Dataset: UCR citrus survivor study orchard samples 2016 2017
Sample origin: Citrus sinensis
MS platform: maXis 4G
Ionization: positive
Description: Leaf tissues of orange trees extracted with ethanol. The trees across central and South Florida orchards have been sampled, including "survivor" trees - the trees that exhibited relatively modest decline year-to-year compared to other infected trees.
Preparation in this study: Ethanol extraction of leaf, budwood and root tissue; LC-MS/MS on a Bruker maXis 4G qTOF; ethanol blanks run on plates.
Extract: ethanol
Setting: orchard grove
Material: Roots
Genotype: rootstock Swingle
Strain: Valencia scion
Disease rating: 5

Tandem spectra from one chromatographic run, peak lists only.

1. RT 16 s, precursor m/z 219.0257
89.1083 5
125.9876 13
127.0200 6
143.9959 26
147.0264 5
148.9771 10
153.9922 7
160.0956 17
162.0051 15
162.8993 5
163.0253 5
166.9870 4
171.9891 5
173.0102 6
177.0052 4
190.0021 13
199.9831 5
200.0480 6
201.0470 5
207.0103 6
209.0460 8
219.0245 100

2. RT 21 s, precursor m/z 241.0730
85.0642 62
86.0515 5
86.0689 9
87.0072 5
103.0746 13
112.0475 4
132.0668 5
135.0480 9
143.0139 10
144.1003 5
150.1071 5
170.9972 5
180.0751 4
185.0535 8
197.8896 5
199.0690 5
200.0668 6
205.0258 8
213.0298 6
229.0372 8
234.0584 5
241.0714 100

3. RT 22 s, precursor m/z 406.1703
135.0670 8
150.0898 100
151.0935 10
168.1016 52
215.0139 86
216.0204 6

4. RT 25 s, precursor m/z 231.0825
113.0240 4
127.0410 5
142.0850 7
143.0835 4
148.0433 4
151.0346 4
173.0255 4
175.0390 6
176.0179 6
176.0403 7
184.1077 12
185.0460 5
187.0615 4
189.0060 5
196.0590 4
209.0456 6
210.0343 6
212.0740 4
214.1150 4
221.0158 6
229.1558 10
231.0807 100

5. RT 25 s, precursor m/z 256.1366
85.0261 37
91.0385 9
101.0213 17
101.0587 9
127.0370 8
129.0224 12
129.0560 12
145.0467 19
150.0893 8
157.0163 9
163.0597 60
175.0238 8
175.0570 10
202.9846 8
203.0197 12
203.0541 100
221.0636 11
223.0657 8
229.0501 11
238.0936 13
239.1091 38
244.0694 8

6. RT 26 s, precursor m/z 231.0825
97.0687 11
115.0702 10
119.0200 10
137.0966 11
140.0357 14
140.1032 16
143.0891 20
148.0422 12
170.0458 18
171.0219 22
175.0368 18
180.9845 13
185.0385 18
188.0398 15
200.0065 11
209.0497 11
212.0470 18
214.0590 18
215.0644 27
227.0433 11
229.0796 12
231.0854 100

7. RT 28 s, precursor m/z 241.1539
124.0747 2
127.0505 2
128.1052 2
131.0483 3
134.0556 2
148.0758 2
152.9528 2
161.0278 2
163.0419 2
164.0678 11
165.0757 3
167.8453 2
177.0347 2
189.0560 5
194.0228 2
196.0943 4
205.0058 2
216.9770 3
223.1052 3
224.0878 2
232.0511 2
241.1526 100

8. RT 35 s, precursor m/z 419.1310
85.0273 48
97.0267 8
121.0645 34
127.0382 21
145.0481 100
152.1055 83
153.1082 8
163.0593 12
174.1134 8
185.0098 30
203.0224 48
221.0312 26
234.0576 18
245.0334 22
263.0445 35
286.0792 89
287.0798 9
323.0644 22
341.0757 14
365.0747 11
409.1003 96
410.1039 13

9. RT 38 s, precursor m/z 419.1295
85.0306 46
97.0270 24
109.0291 18
124.9926 15
127.0244 27
145.0486 100
152.0773 17
163.0575 18
167.0746 17
179.0205 15
191.0577 13
203.0211 50
221.0326 20
234.0558 49
245.0278 28
274.9649 15
286.0776 30
305.0543 19
339.0736 16
405.0887 15
409.0941 47
417.1109 13

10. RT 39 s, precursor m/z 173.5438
97.0278 5
115.0050 4
123.0163 7
124.9982 4
128.9990 4
143.0069 6
148.0409 6
150.0144 9
154.0509 8
154.9692 4
155.0692 5
156.9610 8
161.0130 4
161.0497 7
162.0427 16
163.0334 11
165.0118 6
168.0075 5
171.0401 100
171.1787 6

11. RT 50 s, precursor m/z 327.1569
121.0291 20
143.0240 21
150.9658 21
157.0849 21
163.0622 21
177.0466 45
185.0309 28
197.0271 25
209.0695 23
215.0658 20
239.0736 21
256.0728 24
263.0197 36
263.0950 20
271.0914 50
273.0762 44
276.0389 24
285.0589 20
285.1128 53
312.0887 22
312.2904 28
325.0858 100

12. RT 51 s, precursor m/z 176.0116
97.0089 36
116.9645 43
124.9963 34
132.0325 47
134.9849 58
141.0876 53
150.0181 57
154.0021 85
156.9586 100
157.0188 36
157.0667 47
157.9996 70
159.0988 58
166.9848 57
176.0145 30

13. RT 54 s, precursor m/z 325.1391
123.0520 5
145.0733 13
153.0139 3
153.0586 5
163.0865 18
180.0702 2
187.1712 2
191.0630 2
198.0826 2
239.0642 5
243.0547 3
271.0849 3
273.0583 3
275.1546 2
276.8919 2
286.3027 2
295.0707 3
302.8971 2
308.0254 2
323.0889 2
323.1194 8
325.1385 100

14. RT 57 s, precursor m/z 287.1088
113.9854 12
123.0433 9
139.0351 9
152.0694 10
156.0620 100
157.0518 8
184.0589 9
185.0634 10
202.0679 20
212.9946 9
219.0121 9
227.0952 13
234.0773 12
235.2495 7
243.1004 27
244.9349 7
244.9511 11
262.9184 10
267.1155 11
267.8556 9
268.1520 9
275.0450 20

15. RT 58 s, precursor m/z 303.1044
100.0560 5
121.0839 5
127.0470 3
173.0867 6
177.0516 6
184.0637 5
232.9905 4
234.0368 4
237.0289 4
239.0517 4
244.0720 4
259.0930 21
264.9134 4
265.0380 4
275.0676 4
279.0401 4
281.0322 4
286.0906 3
288.0786 4
299.0485 11
301.0892 3
303.1028 100

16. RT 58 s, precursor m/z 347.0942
121.0276 16
130.0417 10
141.0614 15
150.0116 15
163.0359 12
167.0050 10
186.0259 15
187.1034 10
195.0146 10
198.0664 11
204.0562 10
204.1830 11
255.0371 10
261.0833 11
286.8508 10
295.0137 10
296.0530 11
303.1007 46
305.0341 16
329.1171 11
331.0839 15
347.0982 100

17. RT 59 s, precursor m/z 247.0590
111.0434 8
119.0669 9
144.9773 7
145.0471 8
151.0422 11
152.9509 7
187.0248 10
189.0518 16
192.9069 10
197.0492 11
197.9805 7
214.0243 8
217.0362 7
219.0392 8
229.0829 47
229.1152 16
230.0875 15
230.1105 12
232.0311 13
235.0419 8
243.9987 7
247.0610 100

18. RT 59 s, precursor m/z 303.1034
153.0475 2
158.9964 2
166.9668 2
167.0009 3
184.0680 3
188.0369 2
229.0848 2
233.0133 3
235.0314 4
236.0675 2
237.1340 2
248.0374 2
249.0255 2
259.0960 13
267.0363 2
268.0530 2
274.0567 3
281.0392 5
282.0357 2
299.0371 5
301.1216 17
303.1028 100

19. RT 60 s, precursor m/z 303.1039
85.0275 5
116.0671 3
122.0765 3
145.1027 3
181.0448 3
185.0978 4
192.0087 3
203.0573 5
217.0462 3
227.0751 3
239.0582 3
241.0702 4
257.2238 3
258.9575 5
259.0960 22
262.0104 3
281.9162 5
288.0613 3
299.0465 4
301.1237 62
303.1025 100

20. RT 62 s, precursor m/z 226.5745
85.0283 14
85.0644 17
99.0444 17
149.0979 22
159.0441 15
165.0282 19
172.9530 21
175.0381 65
177.0476 16
177.9866 26
182.0196 18
183.0731 15
184.9693 100
187.0353 28
189.0027 16
189.0512 15
201.0565 17
205.0461 18
206.0425 24
207.9967 17
214.0617 22
215.0636 25

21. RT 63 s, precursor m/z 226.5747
125.0012 16
140.0155 20
146.9537 30
158.9798 18
166.9634 27
167.9624 17
174.9847 36
175.0377 53
176.9774 17
181.9529 20
183.1489 25
184.9691 100
187.0392 41
187.0734 20
194.0361 19
201.0517 19
201.0972 18
203.0347 18
208.0542 22
208.8736 30
213.0449 19
215.0453 29

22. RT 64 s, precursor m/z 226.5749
98.9437 25
132.9758 22
144.9526 28
147.0451 53
149.0581 21
153.0148 24
168.0361 25
168.9594 32
171.0024 21
173.0024 20
174.9807 54
175.0374 100
180.0630 21
183.0714 21
184.9670 65
186.0679 36
186.9772 23
202.9860 22
205.0346 50
211.0271 21
211.0929 29
214.0627 48

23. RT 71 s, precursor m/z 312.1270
83.0533 8
97.0260 7
105.0318 100
113.0239 7
123.0421 9
127.0373 17
129.0146 9
132.0014 7
145.0495 11
146.9792 8
147.0303 10
149.0571 11
161.0786 9
165.0356 8
166.0575 7
222.9789 6
225.0246 9
231.0394 6
259.1891 8
272.0295 7
275.0686 9
297.0716 11

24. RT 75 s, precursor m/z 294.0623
83.0470 29
105.0330 6
113.0563 4
117.9751 6
118.0307 100
120.0270 8
120.9977 4
162.0548 7
163.0564 5
175.0213 11
178.0410 5
190.0275 5
193.0736 5
201.0097 7
208.0532 8
247.0938 5
251.0656 5
252.0643 4
260.0453 5
273.0562 6
276.0494 5
294.0649 21

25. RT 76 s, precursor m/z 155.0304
81.0701 17
108.9851 7
113.0017 13
113.9646 11
123.0237 22
124.9731 11
138.0526 10
140.0361 9
143.9958 10
145.0017 10
155.0326 100

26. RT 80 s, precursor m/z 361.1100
86.0338 11
167.0727 8
180.0638 5
183.0632 10
189.0638 6
202.1148 5
207.0615 7
214.0184 6
219.0844 5
251.1241 6
257.0982 5
278.1104 6
313.0386 6
315.0987 17
317.1249 12
318.1267 5
320.1078 5
341.1220 15
351.0701 5
359.0938 51
359.1319 9
361.1114 100

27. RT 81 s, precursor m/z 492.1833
86.0344 8
145.0467 11
189.0498 8
189.0756 7
215.0817 10
219.0709 8
243.0430 9
258.0855 14
260.1025 41
278.0660 7
278.1198 9
286.0799 25
287.0789 9
325.1204 7
334.1593 9
407.1561 39
408.1696 14
445.0939 9
489.1544 15
489.2164 9
490.1861 28
492.1833 100

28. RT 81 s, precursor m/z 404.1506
105.0328 29
130.0440 43
136.0457 46
174.0681 31
177.0514 100
188.0646 43
192.9803 42
201.0905 36
202.9989 31
208.0542 34
217.0572 36
220.1032 31
224.0622 32
234.9870 45
245.1307 29
264.0231 37
302.0519 35
305.1035 32
309.0077 35
320.1713 53
375.0742 31
402.1710 39

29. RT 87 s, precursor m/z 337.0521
83.0488 3
85.0301 3
105.0138 3
105.0304 3
117.0700 4
127.0372 12
139.1128 6
145.0573 5
158.0574 9
170.0178 4
171.0541 4
176.0708 15
177.0002 3
178.0652 3
193.0105 4
254.1062 3
279.0993 5
303.1088 7
317.0960 4
318.8375 4
335.1165 7
337.0529 100

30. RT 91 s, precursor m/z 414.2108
81.0310 5
83.0467 4
97.0283 4
119.0358 5
121.0630 21
127.0379 6
130.0844 13
136.0596 54
147.0406 4
152.1021 14
167.0691 6
174.0747 26
175.0599 4
177.0519 10
330.0920 4
352.2096 5
359.0535 4
368.1028 4
396.1980 9
412.0911 20
412.1483 23
414.2097 100

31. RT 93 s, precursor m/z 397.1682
83.0485 50
99.0410 11
101.0589 22
103.0401 10
119.0663 30
127.0379 33
145.0472 39
168.9832 9
177.0515 53
187.0551 10
227.0918 28
234.1077 10
245.0991 100
246.1103 12
259.0756 10
263.1113 29
282.1024 11
293.0611 9
351.0902 12
370.1565 10
379.1647 13
397.1676 21

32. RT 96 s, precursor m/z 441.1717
99.0470 14
105.0303 14
109.0272 12
127.0381 12
145.0495 26
176.9991 12
177.0546 12
184.0984 12
200.0945 10
203.0545 11
206.0357 12
229.0840 11
239.0226 12
257.0345 15
267.0667 10
296.0524 10
359.0736 12
364.1672 12
389.0344 11
439.0904 11
439.2158 17
441.1737 100

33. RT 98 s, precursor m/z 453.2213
83.0465 5
85.0305 3
105.0167 3
109.0275 3
115.0532 3
127.0390 8
148.0739 19
160.0403 5
160.0747 34
161.0819 3
177.0510 7
178.0482 13
178.0849 5
187.0579 5
188.0670 3
191.1169 9
206.0430 49
220.0903 4
227.0934 4
241.1409 3
292.1271 3
453.2223 100

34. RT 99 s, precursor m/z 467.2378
83.0481 3
127.0370 2
145.0487 2
160.0756 14
161.0755 3
163.0391 27
177.0525 3
178.0840 5
202.0855 3
205.1320 4
220.0963 3
227.0862 3
238.0715 2
289.9972 2
325.0906 13
364.1568 2
404.1701 2
422.1823 2
443.0583 2
465.1791 4
465.2097 5
467.2379 100

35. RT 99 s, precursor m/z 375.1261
105.0311 7
119.0486 10
127.0384 14
145.0472 8
147.0438 41
148.0443 9
151.0380 7
157.1091 7
177.0514 17
191.1148 7
193.1191 10
213.1053 7
249.1316 8
255.0030 7
271.0133 7
289.0870 40
290.0819 8
295.0889 6
373.1058 23
373.1463 22
373.1871 53
375.1235 100

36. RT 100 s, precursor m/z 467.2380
103.0393 4
148.0727 5
158.9937 4
160.0724 19
161.0772 5
163.0376 13
166.0836 6
170.0630 3
175.0335 6
177.0553 5
179.0902 4
188.0387 6
200.1004 3
216.0635 3
285.2190 3
325.0950 4
346.0829 3
381.0125 4
400.6801 4
412.0355 3
465.2011 6
467.2372 100

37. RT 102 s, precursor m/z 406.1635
85.0255 15
105.0185 16
121.0659 11
123.0818 11
127.0380 17
145.0280 18
145.0493 18
156.0865 10
159.1034 10
159.9993 11
162.0203 19
177.0517 42
216.0686 10
225.1471 13
259.1098 76
260.1099 12
271.1085 17
286.0380 11
331.1260 14
333.0949 14
391.1489 19
406.1623 100

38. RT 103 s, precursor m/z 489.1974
85.0280 17
127.0331 4
129.0522 12
147.0638 7
159.1165 4
167.0683 4
177.1248 9
179.0324 100
180.0372 11
205.1210 4
223.1293 14
241.1324 5
341.0866 52
342.0880 11
461.1635 5
487.1478 13
487.2234 12

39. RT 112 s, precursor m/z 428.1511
117.0515 4
120.0746 4
163.0595 4
163.0995 4
165.0849 4
169.0956 4
177.0476 4
222.0726 7
282.0954 11
324.1074 7
342.0694 4
342.1148 85
343.0848 5
343.1203 11
410.2123 6
426.1645 4
428.1517 100

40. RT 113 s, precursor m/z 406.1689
112.0741 80
123.0799 28
123.1161 20
140.0701 100
145.0504 11
149.1003 11
158.0813 22
162.0542 10
162.0706 10
173.1304 13
177.0520 30
179.0646 10
207.0587 16
207.1373 18
225.0798 23
225.1087 11
225.1458 22
229.1221 10
267.0946 11
284.1122 94
302.1208 50
320.0618 12

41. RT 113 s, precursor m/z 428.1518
146.1080 6
162.0557 6
164.0749 6
178.0475 45
179.0497 13
203.0164 7
207.0850 7
223.1364 6
228.1013 6
252.0251 10
253.0392 7
271.0906 8
282.0927 7
285.1115 6
293.0951 7
342.0666 9
342.1153 38
343.1130 6
377.1723 6
426.1817 7
426.1974 8
428.1521 100

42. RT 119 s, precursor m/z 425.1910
119.0711 4
122.0281 6
139.1082 5
147.0904 13
148.0910 4
163.0667 4
178.0496 6
251.0691 5
253.1069 4
271.1223 5
281.1497 5
332.0576 4
341.0881 5
363.1949 4
365.0705 6
365.1687 10
371.2057 5
385.0648 4
423.0826 5
423.1320 4
423.1688 12
425.1906 100

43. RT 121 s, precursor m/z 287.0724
135.0431 9
143.1156 9
146.0573 8
161.0180 10
163.0399 7
200.2402 10
213.0446 16
215.0342 10
215.0714 10
217.0298 9
229.1586 7
237.0453 8
241.0862 7
243.1000 12
263.1400 10
265.0632 10
265.0820 9
267.1864 12
274.0900 7
285.0968 7
285.1887 12
287.0710 100

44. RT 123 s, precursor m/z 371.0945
109.0293 14
119.0857 15
121.0276 17
147.0384 19
148.0449 15
176.0415 19
177.0530 30
191.0467 16
207.0621 44
215.0198 14
235.0425 17
239.0298 14
266.0398 22
271.0399 14
274.0751 16
281.0129 14
293.0825 15
327.1521 36
332.0640 32
350.0847 31
351.1065 26
371.0987 100

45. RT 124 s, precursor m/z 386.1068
115.0779 17
120.0432 100
121.0791 9
127.0387 15
138.0531 37
139.0494 10
147.1151 9
169.1137 8
175.0380 14
177.0564 10
179.0686 10
198.9989 8
207.0646 23
223.1294 27
225.1514 23
235.0997 9
264.0798 11
264.1278 9
282.1004 18
309.1334 9
367.1790 11
368.1112 15

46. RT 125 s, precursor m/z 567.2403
85.0308 10
95.0849 10
151.0388 12
209.1622 10
227.1620 15
231.0468 13
259.1172 28
260.1261 13
281.1029 11
284.1185 12
299.1119 22
301.1355 12
302.1259 20
305.0906 9
357.1085 9
421.1753 13
433.1066 10
439.1842 17
481.2007 81
482.2111 17
564.2142 10
567.2347 100

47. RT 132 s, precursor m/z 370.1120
85.0265 18
144.1057 48
149.0957 14
151.0780 14
152.0674 78
163.0326 20
175.0412 17
177.0499 20
206.0815 14
207.0635 42
208.0681 18
209.0803 16
220.0978 14
239.0444 15
245.0323 15
246.0842 14
248.0886 100
327.1104 18
327.1585 14
337.4143 15
352.0937 16
368.2431 28

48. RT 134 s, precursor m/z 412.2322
109.1026 6
121.0661 8
127.0386 12
128.0707 34
137.0232 6
142.0823 5
149.0936 40
162.0551 18
167.0327 6
167.1124 11
176.0630 6
186.0530 6
188.0907 100
189.0376 7
222.1541 9
231.0487 11
247.1301 6
274.0558 6
378.1604 7
393.1122 8
410.1032 45
412.2286 33

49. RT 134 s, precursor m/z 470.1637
85.0256 17
121.1016 16
127.0384 13
165.0907 14
175.0390 20
177.0532 39
177.1279 16
189.1255 16
207.1351 29
222.1102 100
223.1110 18
225.1437 28
231.0313 15
249.0588 20
385.1479 31
430.1826 29
438.1613 13
467.0754 18
467.1500 43
468.1550 14
468.2002 20
470.1641 44

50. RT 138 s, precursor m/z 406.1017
85.0276 20
97.0288 11
121.0299 9
131.0460 9
137.0987 9
153.0144 11
161.0621 13
189.0365 11
192.0164 10
223.0652 10
227.1599 15
243.0796 9
264.8453 9
283.0771 10
300.1143 10
303.0793 13
325.0761 9
369.0575 11
383.0531 13
387.1826 11
395.0630 11
406.1044 100

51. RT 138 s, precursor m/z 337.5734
85.0273 13
103.0364 13
138.0573 12
193.0439 10
205.0330 9
218.0336 9
219.0113 16
237.0328 12
245.0305 11
255.0263 9
266.0409 59
268.0307 9
272.0407 14
283.0604 17
287.1565 9
297.0724 10
302.0802 11
313.0691 23
317.0554 9
326.0642 100
326.9199 11
335.0649 17

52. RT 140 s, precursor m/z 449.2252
85.0302 8
119.0843 26
123.0796 22
137.0933 10
147.0795 23
154.0861 10
160.0733 22
165.0882 46
166.0966 9
176.1019 10
181.0870 8
198.1208 9
229.0833 8
231.0749 8
242.1185 14
249.0642 11
267.1926 12
285.1323 7
345.1601 21
387.1575 12
437.7162 8
449.2275 100

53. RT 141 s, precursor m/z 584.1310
207.0607 9
283.0606 7
313.0708 31
314.0717 8
337.0639 10
369.0226 17
387.0399 33
399.0394 7
405.0505 30
411.0434 7
415.1030 16
417.0478 8
429.0512 7
433.1143 9
437.0870 16
455.0932 28
458.0875 9
489.0715 17
518.1072 14
565.1536 14
581.1779 7
584.1288 100

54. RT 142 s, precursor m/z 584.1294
283.0568 6
295.0605 4
313.0699 37
314.0747 9
329.0648 4
337.0688 9
369.0302 5
387.0392 19
388.0387 5
405.0433 8
415.0942 9
433.1166 12
455.0901 8
458.0941 7
467.0953 5
489.0854 4
509.5961 5
518.1096 4
565.1561 12
566.1689 4
582.1696 4
584.1317 100

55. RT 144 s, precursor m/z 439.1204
86.0953 11
127.0348 15
135.1147 10
138.0957 10
147.0399 8
151.1133 10
169.1014 7
193.0655 10
197.0400 7
284.0556 8
285.1485 7
304.1129 7
317.0879 8
353.0821 60
354.0845 14
395.1403 8
407.1940 9
422.1380 8
436.1205 8
437.1252 23
437.2230 13
439.1194 100

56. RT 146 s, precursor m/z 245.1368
101.0593 7
111.0448 21
123.1159 18
129.0488 10
160.0556 10
167.0001 7
169.0423 7
174.0614 19
178.9857 10
188.0497 8
189.0517 12
190.0599 7
196.0753 11
200.0282 19
203.0216 7
210.0727 9
222.0843 7
226.1366 11
227.1331 8
229.0841 9
235.0480 8
245.1366 100

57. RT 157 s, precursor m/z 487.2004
97.0272 7
127.0383 8
145.0609 6
145.1019 7
161.0623 7
171.0742 7
196.0580 8
219.0159 7
223.1294 6
237.1852 6
289.1366 7
309.2206 7
319.1654 8
423.1775 10
425.1961 54
426.1984 11
427.1984 7
469.1815 100
470.1859 31
484.2173 22
485.1050 40
485.2132 18

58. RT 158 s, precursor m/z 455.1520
83.0477 5
127.0378 7
133.0309 5
140.0672 5
145.0499 5
148.0741 4
173.1353 4
178.0203 6
189.1632 5
190.0841 17
191.1442 6
193.0480 100
194.0538 12
208.0947 5
283.0807 7
303.0473 6
334.1341 7
335.1255 6
437.2138 5
453.1780 7
453.2681 5
455.1553 18

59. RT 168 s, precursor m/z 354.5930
85.0270 42
111.0428 15
149.0611 17
153.0126 42
177.0550 41
183.0643 13
189.0028 30
200.9807 13
201.0649 16
219.0125 29
237.0263 13
252.0344 18
261.0477 13
301.0798 28
303.0843 71
305.0831 13
325.0775 39
334.0785 67
334.2993 15
335.0988 15
337.1047 13
343.0835 100

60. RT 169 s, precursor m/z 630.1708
85.0277 10
129.0536 9
147.0611 5
153.0176 19
177.0544 13
179.0329 5
195.0259 4
303.0848 100
304.0876 11
331.0956 5
341.0303 5
359.0408 7
377.0552 14
395.0642 11
431.1344 4
449.1429 14
465.1371 15
476.1167 17
611.1971 11
630.1717 49
